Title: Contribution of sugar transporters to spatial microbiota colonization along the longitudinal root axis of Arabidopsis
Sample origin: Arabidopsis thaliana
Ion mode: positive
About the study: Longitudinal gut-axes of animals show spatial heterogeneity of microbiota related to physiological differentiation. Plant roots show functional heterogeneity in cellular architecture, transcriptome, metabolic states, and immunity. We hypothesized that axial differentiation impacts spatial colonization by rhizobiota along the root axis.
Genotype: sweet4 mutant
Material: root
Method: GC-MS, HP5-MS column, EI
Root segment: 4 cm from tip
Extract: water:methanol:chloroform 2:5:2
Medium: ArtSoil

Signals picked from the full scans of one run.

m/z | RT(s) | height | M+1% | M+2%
88.0 | 608 | 1.8e3 | - | -
143.0 | 608 | 3.5e3 | - | -
141.0 | 608 | 2.0e3 | - | -
159.1 | 608 | 1.8e3 | - | -
103.0 | 609 | 6.8e3 | - | -
219.1 | 609 | 3.4e3 | - | -
229.1 | 609 | 2.8e3 | 24 | -
114.1 | 610 | 5.5e3 | - | -
373.1 | 612 | 1.3e4 | 31 | 21
299.0 | 613 | 2.0e3 | 28 | 23
129.1 | 613 | 3.1e3 | - | -
61.0 | 613 | 2.1e3 | - | -
185.0 | 613 | 2.1e3 | - | -
128.0 | 613 | 1.9e3 | - | -
116.1 | 613 | 1.5e4 | - | -
74.0 | 613 | 8.0e3 | - | -
245.0 | 613 | 7.9e3 | 21 | 11
146.0 | 613 | 3.3e3 | - | -
234.1 | 613 | 3.3e3 | 26 | 12
118.0 | 613 | 3.1e3 | - | -
144.0 | 613 | 2.8e3 | - | -
159.1 | 613 | 2.6e3 | - | -
202.0 | 613 | 2.5e3 | - | -
262.1 | 613 | 2.0e3 | - | -
100.0 | 613 | 3.3e3 | - | -
220.0 | 613 | 2.5e3 | - | -
102.0 | 614 | 4.1e3 | - | -
125.0 | 614 | 2.0e3 | - | -
218.1 | 615 | 4.7e3 | 22 | -
162.0 | 615 | 2.6e3 | 19 | 14
228.0 | 616 | 3.2e3 | 21 | 15
210.9 | 616 | 2.7e3 | 18 | 17
86.0 | 617 | 2.3e3 | - | -
174.1 | 617 | 1.0e4 | 20 | 11
248.1 | 617 | 9.0e3 | 24 | 17
290.1 | 617 | 3.1e3 | - | -
257.0 | 619 | 3.8e3 | 28 | 18
129.1 | 619 | 2.4e3 | - | -
185.0 | 619 | 2.6e3 | - | -
350.1 | 622 | 2.0e3 | 35 | -
